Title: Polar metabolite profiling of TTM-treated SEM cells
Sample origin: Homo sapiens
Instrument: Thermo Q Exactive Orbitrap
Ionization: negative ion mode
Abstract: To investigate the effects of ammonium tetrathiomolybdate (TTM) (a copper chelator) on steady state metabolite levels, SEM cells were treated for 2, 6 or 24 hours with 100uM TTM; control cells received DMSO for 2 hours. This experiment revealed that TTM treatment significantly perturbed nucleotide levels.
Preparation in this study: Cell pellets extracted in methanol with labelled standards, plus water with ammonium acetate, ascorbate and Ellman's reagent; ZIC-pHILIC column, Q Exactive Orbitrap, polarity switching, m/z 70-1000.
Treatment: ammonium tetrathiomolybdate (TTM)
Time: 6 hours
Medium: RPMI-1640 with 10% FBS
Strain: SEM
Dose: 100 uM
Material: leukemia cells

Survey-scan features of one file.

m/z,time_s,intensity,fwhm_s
317.051,397,4.8e6,16
321.063,397,4.1e6,10
247.062,397,3.8e6,7
335.061,398,6.0e7,19
119.035,398,1.8e7,7
275.040,398,4.9e6,12
177.040,398,4.7e6,13
199.024,400,2.4e7,9
207.051,400,1.0e7,14
217.035,400,5.3e6,32
187.024,400,3.8e6,14
89.024,401,7.1e7,8
265.056,401,4.6e6,13
161.009,403,3.0e7,6
138.986,403,1.2e7,8
203.036,403,4.0e6,9
75.009,404,6.7e7,5
173.026,404,4.1e6,9
158.014,405,1.3e7,3
377.053,405,3.7e6,9
75.009,406,1.3e8,3
159.010,406,8.6e7,6
293.051,406,5.1e7,45
331.011,406,1.1e7,9
245.010,406,6.1e6,9
99.009,407,2.3e7,9
323.025,407,3.9e6,8
75.009,408,1.4e8,3
362.053,410,4.4e6,9
192.051,411,2.9e7,14
75.009,412,9.9e7,8
191.019,418,8.7e6,14
323.061,419,7.4e6,17
129.019,419,6.1e6,15
233.030,419,4.3e6,17
261.061,420,4.7e6,31
171.041,420,4.4e6,17
257.981,422,7.8e7,5
306.985,422,6.1e7,5
153.996,422,4.1e7,22
790.939,422,1.8e7,5
138.986,422,1.0e7,7
426.936,422,6.3e6,8
229.986,422,5.6e6,7
276.987,422,4.4e6,5
114.056,425,2.1e7,8
350.975,426,9.8e6,5
333.018,426,7.9e6,18
152.989,426,7.9e6,5
231.050,426,5.2e6,37
105.019,428,2.6e7,3
173.009,429,1.5e7,17
94.980,430,8.6e6,48
105.019,431,2.4e8,3
189.021,431,2.9e7,8
188.024,431,7.7e6,8
173.009,434,1.2e7,7
105.019,437,1.6e9,6
75.009,438,2.6e7,17
105.023,440,1.3e7,12
105.019,442,1.7e9,7
341.018,442,2.6e7,12
119.035,442,7.1e6,14
234.991,443,9.6e6,12
253.001,444,5.4e7,18
219.031,445,4.9e8,28
218.035,445,1.2e8,28
165.040,446,1.1e7,15
105.019,448,1.1e9,10
330.979,449,5.5e6,22
106.022,450,2.6e7,6
105.023,450,5.7e6,25
127.003,451,8.9e6,8
135.030,452,4.3e6,6
192.051,453,1.7e7,18
94.980,453,8.1e6,9
170.993,455,8.6e6,20
306.063,455,7.4e6,15
215.019,455,4.9e6,18
191.039,456,4.5e6,28
127.003,457,9.2e6,9
304.048,458,1.0e7,15
305.068,458,5.9e6,13
381.078,458,3.8e6,20
217.035,458,3.7e6,20
190.035,459,6.5e7,27
130.014,459,5.0e7,28
403.060,459,5.6e6,22
248.045,463,3.7e7,13
94.980,463,9.3e6,16
131.035,463,5.8e6,15
249.042,464,1.5e8,13
283.012,464,6.5e6,10
334.058,464,5.1e6,9
291.071,464,4.3e6,24
88.004,465,1.5e7,13
336.074,465,6.2e6,10
366.085,466,4.9e6,15
103.003,467,3.1e7,5
201.040,467,1.2e7,17
222.061,468,2.1e7,14
163.024,470,2.5e8,6
402.991,470,1.2e7,17
394.079,470,5.0e6,9
165.040,471,1.3e7,5
277.037,472,6.0e7,12
229.958,472,6.3e6,16
276.040,473,1.5e7,12
373.069,473,6.5e6,9
335.042,474,2.1e8,8
334.046,474,5.4e7,8
369.013,474,6.5e6,10
349.038,475,5.1e6,13
219.050,475,3.9e6,15
201.051,476,8.6e7,13
336.061,476,2.0e7,10
365.083,476,1.6e7,11
165.029,476,7.4e6,8
337.058,478,8.0e7,9
327.056,478,2.5e7,15
307.047,479,1.8e8,21
136.033,479,7.2e7,5
306.051,479,4.3e7,21
166.043,479,3.5e7,6
163.019,479,4.5e6,16
339.073,480,2.8e7,10
75.009,481,2.3e7,6
341.018,481,1.7e7,17
135.023,481,1.6e7,8
338.077,481,7.4e6,10
263.057,481,4.3e6,21
487.039,481,3.9e6,7
163.024,482,7.5e8,14
309.063,482,1.6e8,17
103.003,482,1.6e8,20
329.072,482,1.8e7,14
343.033,482,8.0e6,15
135.030,483,3.9e9,6
165.040,483,9.5e8,8
299.061,483,1.7e7,15
147.030,483,9.6e6,28
459.044,483,8.3e6,13
331.088,483,6.6e6,9
325.023,483,5.7e6,9
301.077,483,5.3e6,11
101.024,483,4.3e6,34
308.066,484,3.7e7,18
245.042,484,9.7e6,10
323.007,484,6.4e6,13
313.023,486,6.4e7,11
271.066,486,3.6e7,11
135.025,486,2.8e7,9
135.024,486,2.6e7,9
295.012,486,2.3e7,10
431.049,486,1.9e7,8
117.019,486,1.6e7,14
89.024,486,1.5e7,15
135.037,486,9.3e6,16
135.021,486,7.2e6,10
391.000,486,5.2e6,16
135.072,486,4.2e6,10
75.009,487,3.3e7,11
135.024,487,2.9e7,10
135.034,487,2.0e7,15
134.987,488,4.5e6,22
135.071,488,4.1e6,11
320.997,488,3.9e6,15
279.052,489,8.7e8,20
278.056,489,2.1e8,20
134.988,489,3.7e6,15
105.019,490,6.0e7,18
96.969,491,1.2e7,6
207.050,492,3.9e6,45
129.019,494,3.8e7,5
136.033,496,8.8e7,12
357.067,497,3.9e6,12
335.042,498,6.7e7,14
383.046,498,2.4e7,9
334.046,498,1.7e7,13
193.035,498,1.0e7,15
355.051,498,8.8e6,13
363.037,498,8.5e6,18
321.082,498,6.9e6,15
391.032,498,6.2e6,10
85.029,498,4.3e6,13
134.895,498,3.9e6,16
191.019,499,8.1e7,12
129.019,499,7.5e7,7
96.970,499,2.1e7,9
98.967,499,7.7e6,22
235.045,499,3.7e6,22
197.807,501,7.6e6,9
195.810,501,5.6e6,17
199.804,501,4.5e6,9
162.839,501,4.5e6,9
182.045,501,3.9e6,25
96.970,503,1.9e7,7
319.066,503,4.9e6,23
94.980,506,7.1e6,6
231.050,507,1.4e7,15
136.033,509,3.1e7,6
135.025,510,4.6e6,14
305.051,511,5.3e6,18
237.061,514,9.0e6,31
165.040,516,7.9e8,5
365.053,516,1.2e7,13
336.062,516,7.1e6,23
309.063,517,1.5e8,22
308.066,517,3.8e7,13
329.072,517,4.7e6,22
195.051,518,4.8e6,26
337.058,519,3.0e7,23
343.033,519,4.1e6,21
130.051,519,3.7e6,18
165.040,520,1.1e9,7
371.019,520,3.6e7,23
353.070,520,3.8e6,17
339.073,521,3.5e8,17
338.077,521,8.4e7,17
196.025,521,1.5e7,18
75.009,521,5.5e6,9
373.044,521,4.9e6,13
331.087,522,1.7e7,16
309.915,526,1.5e7,16
331.071,527,2.3e7,68
105.019,528,1.4e7,7
307.047,529,2.4e7,7
306.985,529,1.7e7,6
396.959,529,1.2e7,9
257.981,529,8.0e6,5
335.042,529,7.7e6,7
313.023,529,6.9e6,7
280.055,529,5.7e6,7
306.051,529,5.3e6,7
94.980,530,1.1e7,23
249.042,532,9.9e6,7
115.003,532,6.3e6,12
467.084,539,7.0e6,20
662.102,539,3.9e6,13
293.051,540,3.6e7,67
217.035,542,9.8e6,18
145.061,543,3.6e7,14
124.007,543,2.8e7,8
217.046,543,1.6e7,14
249.042,544,3.9e6,7
124.007,545,2.7e7,10
349.077,548,6.2e7,24
409.098,551,3.6e7,36
94.980,551,1.4e7,113
200.056,551,4.2e6,18
131.046,552,8.0e6,14
133.014,555,3.9e6,33
245.030,556,5.9e6,36
161.045,557,7.7e6,13
188.056,557,4.7e6,12
379.088,558,8.1e7,32
279.052,562,4.0e7,5
309.063,562,3.2e7,5
278.056,562,1.0e7,5
308.067,562,8.1e6,5
249.042,562,7.5e6,6
277.037,562,3.9e6,28
177.040,565,6.7e6,14
211.024,565,5.1e6,16
351.093,565,4.2e6,22
226.035,566,5.3e6,25
182.009,566,4.5e6,17
255.014,569,9.4e6,16
323.061,570,1.2e7,33
277.056,570,8.1e6,21
326.051,570,6.8e6,10
304.067,570,5.9e6,14
235.045,570,5.9e6,41
199.024,570,4.2e6,41
347.062,570,4.2e6,17
146.046,571,2.3e8,11
305.051,571,1.2e7,18
102.056,571,9.2e6,11
214.048,571,4.5e6,11
244.046,571,4.4e6,27
128.035,572,3.5e7,16
203.019,572,1.8e7,16
319.067,572,5.2e6,22
207.051,573,1.0e7,14
104.035,573,4.8e6,17
279.052,575,4.6e7,5
309.063,575,2.3e7,5
249.042,575,2.0e7,6
275.040,575,1.9e7,13
307.047,575,1.3e7,5
278.056,575,9.6e6,5
197.009,575,5.7e6,21
308.067,575,5.1e6,5
174.040,577,4.9e7,10
153.996,577,1.8e7,20
247.045,577,1.5e7,22
96.969,578,4.2e6,41
244.058,578,4.1e6,35
182.058,579,5.4e6,35
134.046,580,8.4e6,17
229.035,580,6.0e6,18
201.040,581,3.8e7,12
333.046,581,1.8e7,16
132.030,581,7.5e6,13
503.054,585,6.4e7,15
153.996,585,3.1e7,13
304.060,585,1.9e7,14
265.056,585,1.1e7,17
506.057,585,7.0e6,15
365.053,585,4.6e6,15
164.056,587,1.8e7,5
75.009,588,7.4e7,8
191.019,588,4.4e7,13
147.030,588,1.4e7,28
171.006,588,4.4e6,14
212.020,589,1.3e7,20
391.032,589,4.6e6,12
289.056,589,3.8e6,45
279.052,590,9.2e6,5
335.042,590,7.6e6,16
309.063,590,5.9e6,5
75.008,592,5.5e7,7
426.021,592,6.4e6,20
364.069,592,6.1e6,12
187.024,594,7.7e6,33
135.030,595,2.0e7,14
141.019,595,5.1e6,14
221.030,595,4.6e6,16
164.056,596,4.7e7,9
274.056,596,2.4e7,20
277.943,596,1.9e7,18
163.024,596,1.7e7,6
304.067,596,4.4e6,22
606.074,600,1.2e7,15
164.056,601,5.6e7,6
291.035,601,5.7e6,15
320.062,601,5.3e6,18
163.025,602,5.3e7,6
117.019,603,1.4e7,12
89.024,603,6.7e6,14
261.061,604,1.6e7,23
231.050,610,4.3e7,9
147.030,611,1.4e7,12
157.014,612,6.6e6,9
335.061,612,5.3e6,25
173.009,612,4.0e6,10
281.051,615,6.3e6,16
145.014,616,8.4e6,16
163.025,617,7.3e7,9
135.030,617,3.7e7,20
75.009,617,2.9e7,8
165.040,617,1.4e7,5
325.077,617,1.3e7,19
351.037,617,1.0e7,5
278.056,617,8.0e6,8
307.047,617,7.9e6,6
308.067,617,4.6e6,5
257.981,617,4.0e6,5
381.048,617,4.0e6,5
207.014,619,7.1e7,16
415.036,620,2.0e7,13
423.022,620,1.9e7,12
75.009,622,2.8e7,5
422.025,622,4.4e6,13
171.029,624,1.4e7,12
242.030,624,7.7e6,13
215.019,625,6.5e6,12
205.035,625,5.8e6,15
307.066,627,4.7e6,13
105.019,628,6.1e7,6
103.003,630,1.6e7,10
133.014,632,5.3e7,5
115.003,632,8.2e6,5
187.024,632,7.6e6,14
175.024,632,5.9e6,20
234.061,633,5.2e6,15
363.001,637,9.1e7,14
362.004,637,2.4e7,14
349.021,637,1.3e7,20
319.011,638,2.1e7,12
318.015,638,5.2e6,12
133.014,639,1.4e8,12
105.019,639,1.4e8,17
115.003,639,1.5e7,7
193.035,639,6.6e6,19
355.015,639,4.4e6,15
177.004,640,2.3e7,17
192.051,640,1.3e7,12
135.030,641,1.7e7,7
422.038,641,6.8e6,9
527.956,641,5.8e6,17
236.041,641,4.3e6,13
505.987,642,3.4e7,17
179.056,642,3.3e7,14
321.046,642,3.8e6,15
321.027,644,1.6e7,7
393.067,644,5.9e6,15
320.030,644,4.5e6,7
170.993,645,9.9e6,12
153.996,646,1.6e7,23
